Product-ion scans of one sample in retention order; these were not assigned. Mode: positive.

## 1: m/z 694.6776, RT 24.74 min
[203.1489:2];[218.2216:2];[282.3009:2];[303.2849:2];[308.2415:3];[309.2177:12];[310.3385:4];[311.2747:17];[325.3884:3];[326.3123:1];[342.3965:1];[397.4007:2];[426.0315:3];[441.1786:2];[443.2062:1];[457.4146:2];[485.4201:2];[549.5094:4];[550.9460:2];[563.3176:2];[577.0983:2];[605.3228:1];[609.4913:1];[618.5941:41];[634.7179:1];[636.4323:62];[637.1489:4];[644.5365:1];[654.0084:3];[658.5546:10];[659.5544:6];[662.3376:2];[663.5621:5];[676.5641:100];[677.5087:13];[688.0520:3]

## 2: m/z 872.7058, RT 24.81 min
[184.0238:100];[184.8987:2];[504.4365:1];[608.5182:3];[747.6666:1];[748.6672:2];[812.6682:2];[813.6754:2];[814.7209:3];[825.6926:1];[826.7206:1]

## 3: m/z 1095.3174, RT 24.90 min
[402.2719:16];[403.3459:33];[430.4982:33];[465.4497:50];[466.4103:21];[715.2992:36];[732.6764:27];[751.6680:34];[759.5641:31];[773.7099:42];[785.4842:55];[786.5947:64];[787.6505:46];[796.5983:17];[813.5034:77];[814.5790:100];[815.5481:47];[838.3696:33];[891.6444:16];[893.3989:41];[920.6031:25];[978.6457:26];[980.6813:31];[1010.7305:79];[1011.6109:47];[1013.6879:18];[1035.7682:85];[1036.4453:25];[1037.3907:63];[1038.7661:19];[1051.9960:16];[1052.7015:51];[1058.4917:19];[1075.8868:77];[1077.5267:55];[1078.7721:88]

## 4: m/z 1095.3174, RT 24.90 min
[120.9657:100];[129.9865:42];[142.0595:35];[206.0952:39];[398.4466:31];[406.1283:36];[465.4849:69];[475.5549:35];[520.5255:47];[522.2402:38];[556.8093:38];[600.1009:40];[652.5975:59];[785.5546:51];[796.6747:39];[871.5663:35];[989.1141:41];[1083.0236:48]

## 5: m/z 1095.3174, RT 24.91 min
[345.3346:8];[402.1899:30];[428.1911:11];[430.2685:36];[463.2994:8];[465.4969:30];[466.3664:8];[703.5060:10];[729.4658:19];[731.4316:8];[750.5599:11];[751.5990:7];[757.5470:8];[759.6249:9];[785.4589:100];[786.3485:27];[787.5498:23];[790.7064:12];[812.8594:11];[813.5273:96];[814.4811:44];[867.7147:7];[933.8008:12];[1010.6924:11];[1035.5966:31];[1036.7007:27];[1037.5642:11];[1051.7000:11];[1054.9285:7];[1059.5861:13];[1065.3350:8];[1074.8450:13];[1075.8765:8];[1077.1348:8];[1077.7473:38];[1078.8737:15]

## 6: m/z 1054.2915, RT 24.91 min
[147.0650:40];[149.0443:65];[150.0450:7];[184.0726:14];[207.0311:24];[210.9093:5];[221.0836:100];[222.0844:20];[225.0425:43];[226.0429:9];[239.0947:21];[240.0948:8];[266.9981:32];[267.9969:9];[281.0502:86];[282.0509:39];[285.0087:26];[286.0098:6];[295.1024:6];[299.0608:37];[300.0614:20];[326.9630:15];[327.9654:6];[341.0166:63];[342.0170:29];[344.9754:14];[355.0684:93];[356.0692:47];[359.0279:29];[360.0272:13];[400.9828:14];[401.9826:10];[415.0358:26];[416.0341:18];[429.0935:9];[430.0902:6]

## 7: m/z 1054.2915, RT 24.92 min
[120.9663:3];[147.0652:32];[149.0445:49];[167.0551:3];[184.0731:11];[207.0318:29];[209.0111:2];[209.8791:2];[221.0839:85];[225.0423:39];[237.2775:2];[239.0946:16];[265.0212:4];[266.9984:26];[281.0504:100];[285.0090:25];[295.1031:3];[299.0608:37];[326.9638:11];[341.0168:76];[344.9766:11];[355.0690:99];[359.0273:33];[369.7241:2];[400.9828:19];[415.0358:31];[418.9927:4];[429.0875:11];[441.2274:2];[460.9552:4];[465.4870:10];[475.0019:4];[653.7641:2];[700.2788:2];[709.5045:5];[1012.5593:2]

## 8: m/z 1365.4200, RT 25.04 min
[601.1954:12];[672.8054:12];[677.6473:11];[678.4695:10];[715.6776:11];[779.6221:10];[798.8180:11];[840.5901:14];[869.5117:10];[871.5323:21];[1084.6724:18];[1092.9788:10];[1113.2227:16];[1125.5609:25];[1127.9016:22];[1136.8212:16];[1157.6350:14];[1204.0604:19];[1232.7374:23];[1241.8075:36];[1244.1428:25];[1247.7227:24];[1251.9076:16];[1280.6688:49];[1298.7291:9];[1301.8085:13];[1304.9694:100];[1305.5709:24];[1306.3048:22];[1308.3375:27];[1311.7841:36];[1315.0874:11];[1327.6824:44];[1328.6194:18];[1347.0374:55];[1347.9325:28]

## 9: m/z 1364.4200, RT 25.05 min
[714.7960:6];[738.4668:11];[752.5590:23];[753.4597:22];[769.3269:7];[812.8805:12];[974.7977:14];[999.0098:6];[1083.8262:15];[1163.0380:19];[1227.7062:12];[1228.6530:8];[1231.7175:7];[1234.0502:30];[1246.5797:38];[1248.4075:35];[1250.2621:11];[1252.2079:6];[1261.0593:9];[1288.3922:15];[1290.6759:17];[1301.8257:11];[1303.6519:24];[1304.3879:6];[1305.8195:6];[1306.5393:10];[1311.2239:8];[1311.9010:13];[1316.0571:12];[1320.3881:13];[1321.6302:7];[1325.9298:14];[1328.0466:25];[1328.7866:11];[1345.9688:100];[1346.8654:45]

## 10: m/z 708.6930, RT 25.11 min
[195.1505:1];[203.1173:1];[309.3368:1];[369.4532:2];[411.3640:5];[457.4124:3];[492.2753:3];[521.4044:3];[545.3767:1];[552.6183:2];[563.6102:2];[573.4299:1];[582.2440:5];[608.5106:1];[610.5463:3];[614.4200:3];[623.4363:1];[625.5944:2];[631.7657:5];[632.6931:61];[640.4905:3];[648.6867:1];[650.6488:100];[651.9283:5];[654.0491:2];[663.3494:3];[672.7825:1];[673.5854:5];[690.5806:18];[691.6904:9];[693.0539:1]

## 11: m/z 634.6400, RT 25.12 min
[95.0852:1];[121.1011:1];[252.2681:10];[253.2715:11];[254.2751:3];[264.2682:75];[265.2714:100];[266.2738:29];[282.2786:16];[283.2818:23];[284.2844:7];[368.3877:5];[369.3916:3];[370.3940:2];[615.6224:1];[616.6345:12];[634.6425:6]

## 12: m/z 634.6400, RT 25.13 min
[252.2072:1];[253.2619:1];[264.2547:48];[265.2523:55];[266.2582:23];[282.2664:5];[283.3361:6];[284.2772:3];[368.4067:3];[369.3953:5];[370.3934:2];[603.6778:4];[604.6025:14];[614.7716:3];[615.6929:24];[616.6017:100];[617.5193:1]

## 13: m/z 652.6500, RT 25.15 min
[117.8532:4];[200.0847:4];[264.2701:11];[265.2719:10];[266.2858:8];[280.2986:8];[284.2942:14];[298.3091:21];[316.3208:5];[352.1877:3];[368.3860:5];[411.4606:4];[500.6649:4];[528.0027:4];[528.0544:3];[616.6454:6];[622.9279:4];[634.6487:100]

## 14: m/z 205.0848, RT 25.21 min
[104.0700:59];[105.0730:36];[198.1245:18];[201.0628:19];[205.0868:100]

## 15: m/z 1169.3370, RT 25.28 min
[508.3948:6];[542.2762:7];[751.0092:7];[752.6171:4];[753.6274:21];[782.5033:8];[816.6215:4];[834.6297:7];[879.7671:12];[901.5142:11];[908.4832:5];[914.9910:4];[948.6160:8];[967.0181:8];[999.5219:5];[1012.7219:10];[1026.4766:11];[1053.8976:6];[1066.7748:8];[1077.0333:5];[1079.6288:12];[1081.1569:7];[1084.1013:6];[1084.7928:12];[1095.9803:6];[1107.1112:3];[1107.7604:6];[1109.6578:30];[1110.8319:20];[1111.8768:14];[1132.8302:27];[1133.5554:29];[1139.7021:4];[1151.0005:43];[1151.7994:100];[1167.7981:14]

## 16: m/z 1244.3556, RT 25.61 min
[302.2795:13];[539.3833:11];[635.4110:12];[716.3373:23];[772.2766:11];[915.7212:45];[929.3133:17];[935.4854:20];[942.3685:6];[957.0024:13];[969.4553:17];[1037.0166:37];[1056.8612:15];[1160.3903:15];[1169.6675:6];[1185.3446:48];[1186.0282:5];[1196.6691:6];[1207.6735:9];[1208.5254:12];[1209.4778:14];[1226.8534:100];[1228.0162:75];[1229.5155:13];[1236.3074:21]

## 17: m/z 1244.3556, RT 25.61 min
[486.2769:5];[705.2387:3];[755.5908:2];[828.3542:5];[861.6245:3];[895.5853:7];[896.7094:4];[964.0131:4];[985.4852:11];[1052.5367:3];[1097.6028:7];[1101.3389:3];[1111.8762:16];[1112.8131:2];[1115.8593:3];[1128.1453:10];[1141.5094:3];[1159.5713:3];[1169.6039:5];[1181.2675:6];[1181.9025:3];[1183.0115:2];[1186.8322:6];[1187.5939:5];[1189.8480:2];[1196.7864:4];[1208.5985:2];[1212.6006:4];[1225.8229:100];[1226.9451:82]

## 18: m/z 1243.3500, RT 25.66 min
[506.3511:3];[541.1877:2];[796.4542:2];[871.5641:3];[872.8524:2];[921.8720:4];[922.7678:3];[958.5663:2];[971.5753:3];[988.5599:2];[1042.2883:2];[1075.8005:2];[1088.9668:3];[1094.5760:3];[1100.4764:2];[1107.3141:2];[1110.7347:9];[1111.4677:3];[1112.1460:6];[1124.5122:2];[1127.9316:4];[1167.0453:5];[1170.1389:2];[1182.9547:9];[1183.7583:9];[1184.8926:6];[1185.7789:13];[1195.0507:2];[1199.0441:2];[1206.8311:3];[1207.8868:10];[1213.0603:5];[1224.8386:88];[1225.7770:100];[1226.5658:11];[1235.2209:4]

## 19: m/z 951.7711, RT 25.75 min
[107.1083:13];[146.9819:31];[184.0724:100];[188.7822:16];[216.8432:13];[220.1118:12];[295.8147:14];[317.1761:16];[339.7569:13];[418.8062:12];[440.3989:13];[546.1186:14];[625.5214:23];[645.0815:14];[693.1296:17];[823.1842:14];[825.3373:16];[877.6562:13];[883.7401:14];[893.7199:19]

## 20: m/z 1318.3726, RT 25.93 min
[443.1810:13];[810.5947:20];[821.8270:41];[914.4368:42];[947.8723:82];[954.4565:44];[1063.3755:28];[1213.7975:42];[1225.1423:14];[1228.8986:21];[1233.9272:10];[1256.4656:52];[1258.6266:54];[1259.8990:26];[1261.2104:36];[1268.0226:30];[1269.9323:69];[1272.3752:16];[1277.9816:25];[1283.3326:35];[1284.0774:14];[1285.6692:16];[1300.9674:100];[1302.0682:35];[1303.1573:81]

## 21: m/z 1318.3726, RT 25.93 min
[822.9615:13];[910.7998:30];[942.2184:27];[983.6407:22];[995.5323:36];[1017.7068:28];[1056.0411:27];[1156.8938:32];[1186.1128:49];[1202.6387:23];[1227.0021:20];[1257.7161:31];[1258.7809:37];[1275.8030:67];[1278.7689:52];[1281.9905:83];[1300.0167:76];[1301.0251:94];[1301.9009:100];[1303.2361:11]

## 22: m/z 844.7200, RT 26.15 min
[261.1992:1];[544.4081:2];[545.3913:6];[546.4210:12];[547.4309:18];[548.4232:18];[549.4117:20];[550.4984:1];[551.4542:1];[571.4210:1];[572.4091:4];[573.4226:5];[574.5007:2];[575.4399:2];[597.4008:3];[598.4276:15];[599.4245:19];[600.4553:4];[601.4650:6];[602.4609:1];[603.5127:2];[808.8997:1];[809.7105:9];[826.7145:7];[827.6089:100]

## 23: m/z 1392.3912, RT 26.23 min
[559.4904:9];[724.3358:17];[900.6063:9];[901.7837:10];[1058.6006:8];[1112.6641:25];[1130.7821:8];[1151.8019:17];[1165.6710:12];[1250.7468:12];[1284.4614:11];[1328.2241:23];[1334.0718:5];[1335.9656:16];[1347.7892:7];[1355.9725:15];[1375.1406:55];[1375.9705:100];[1377.1155:10]

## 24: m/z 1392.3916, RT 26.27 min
[567.7380:6];[725.5887:17];[780.6337:9];[877.1091:11];[902.6075:13];[927.5314:8];[973.6494:8];[1078.9435:16];[1085.7661:9];[1110.7664:23];[1112.6183:8];[1189.9114:7];[1190.9481:5];[1212.2061:13];[1225.6301:15];[1242.4844:6];[1259.9979:27];[1260.7850:11];[1263.4569:18];[1282.8785:4];[1283.7979:9];[1307.3903:27];[1332.1528:9];[1343.1396:10];[1348.4125:9];[1358.1628:36];[1362.1355:10];[1373.8618:100];[1374.8402:87];[1375.8140:10]

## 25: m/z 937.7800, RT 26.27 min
[112.8809:63];[130.0827:74];[151.0617:74];[293.9558:89];[348.8807:66];[359.3531:92];[390.0983:68];[493.4330:84];[512.0565:82];[571.5115:73];[647.3543:100];[671.4153:80];[817.4222:80]

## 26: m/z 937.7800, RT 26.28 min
[559.4749:12];[597.5611:15];[599.3080:11];[608.3480:38];[613.5621:12];[619.4382:15];[621.4054:49];[622.4368:27];[624.4470:12];[635.6718:14];[637.6037:13];[642.6561:14];[645.4938:14];[650.5143:13];[655.4791:25];[656.4608:19];[657.5099:78];[658.4218:43];[659.3860:12];[660.5313:13];[669.5347:13];[671.3854:15];[685.2397:12];[787.5176:11];[805.4782:28];[847.6511:26];[852.6765:11];[859.4861:13];[863.3547:13];[877.6360:100];[878.4863:29];[879.7214:15];[901.7882:24];[902.7728:25];[919.3284:18];[920.3116:46]

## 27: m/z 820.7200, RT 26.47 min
[257.1202:1];[263.1676:1];[264.2087:1];[340.2699:1];[519.3710:17];[520.3975:52];[521.3984:73];[522.4007:78];[523.3871:73];[545.3578:3];[546.4161:9];[547.4001:16];[548.4036:20];[549.4145:23];[550.4461:2];[551.4751:2];[573.4276:6];[574.4130:23];[575.4039:32];[576.4226:6];[577.4329:7];[601.5123:13];[602.4944:57];[603.4312:82];[604.3901:1];[605.4752:1];[785.6017:18];[802.7532:5];[803.6231:100]

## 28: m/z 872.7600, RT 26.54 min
[571.5398:1];[572.4762:3];[573.4998:13];[574.5027:31];[575.4770:33];[576.5298:3];[577.5278:3];[599.5604:7];[600.5452:24];[601.5217:27];[837.7474:7];[854.7561:12];[855.7172:100]

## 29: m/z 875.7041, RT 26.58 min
[573.4987:4];[574.4973:1];[575.5537:1];[576.5039:1];[593.4566:4];[595.4693:49];[596.4398:4];[597.4810:4];[599.5060:3];[621.4713:33];[622.4689:3];[623.4935:1];[857.7283:1];[858.7800:1];[875.6956:100]

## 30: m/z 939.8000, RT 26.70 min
[381.0670:6];[561.6824:15];[573.6966:6];[594.6180:6];[599.4094:5];[601.4006:36];[603.8417:6];[609.5753:27];[610.5535:13];[622.5654:9];[623.4780:36];[624.5739:20];[635.6732:5];[636.9400:6];[657.5708:36];[659.5477:38];[660.4940:14];[661.6793:10];[667.4399:6];[669.5931:7];[671.4354:17];[673.7925:10];[683.6050:6];[755.6379:23];[803.1031:8];[823.5517:7];[861.8456:7];[879.7303:100];[881.7656:6];[882.7630:7];[903.7245:5];[904.7282:6];[909.8710:9];[920.8163:10];[921.9355:35];[922.8278:21]

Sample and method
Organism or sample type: Homo sapiens
Acquired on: LTQ Velos ETD
Sample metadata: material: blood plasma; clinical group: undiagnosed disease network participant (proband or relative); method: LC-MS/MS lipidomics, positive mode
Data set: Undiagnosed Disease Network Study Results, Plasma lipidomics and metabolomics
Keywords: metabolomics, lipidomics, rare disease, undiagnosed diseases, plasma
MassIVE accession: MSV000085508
